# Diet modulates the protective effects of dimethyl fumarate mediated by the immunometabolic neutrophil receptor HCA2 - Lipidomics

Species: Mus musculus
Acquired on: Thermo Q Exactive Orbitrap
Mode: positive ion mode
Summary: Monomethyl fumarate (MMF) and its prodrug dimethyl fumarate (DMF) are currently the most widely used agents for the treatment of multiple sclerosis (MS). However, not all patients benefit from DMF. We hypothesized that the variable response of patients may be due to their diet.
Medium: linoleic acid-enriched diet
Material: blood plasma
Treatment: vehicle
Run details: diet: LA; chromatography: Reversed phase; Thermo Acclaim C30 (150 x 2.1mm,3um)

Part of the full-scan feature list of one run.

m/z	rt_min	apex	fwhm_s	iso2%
1164.553	14.24	2.4e5	20	-
848.652	14.28	8.9e6	21	-
867.669	14.28	2.3e6	41	8
705.564	14.28	1.1e6	13	-
968.711	14.28	4.3e5	13	-
878.661	14.28	3.4e5	21	-
703.548	14.28	3.4e5	39	-
816.215	14.28	2.5e5	10	-
818.647	14.32	4.8e6	16	13
778.656	14.32	1.6e6	16	15
796.669	14.32	1.4e6	13	14
616.602	14.32	8.1e5	16	-
1203.808	14.32	4.3e5	11	-
768.627	14.32	3.5e5	16	-
844.619	14.32	3.1e5	28	-
918.662	14.32	3.0e5	13	-
700.609	14.32	2.9e5	13	-
828.693	14.36	4.2e6	13	15
666.640	14.36	4.0e6	13	11
936.705	14.36	1.2e6	14	16
648.629	14.36	7.5e5	13	-
874.265	14.36	7.1e5	13	45
1181.825	14.36	6.7e5	14	-
873.267	14.36	6.1e5	13	-
1083.929	14.40	3.5e6	12	35
822.638	14.40	2.8e6	23	-
548.469	14.40	1.1e6	12	-
641.587	14.40	1.1e6	25	12
479.410	14.40	5.2e5	12	-
832.621	14.40	4.5e5	14	-
569.433	14.45	8.1e6	14	9
1078.974	14.45	7.2e6	12	30
531.477	14.45	7.1e6	14	7
782.606	14.45	3.3e6	14	-
1121.965	14.45	8.8e5	12	-
535.472	14.45	7.9e5	14	-
492.441	14.45	7.8e5	12	-
1099.902	14.45	4.1e5	14	38
591.495	14.51	5.4e6	15	-
821.650	14.51	4.2e6	21	-
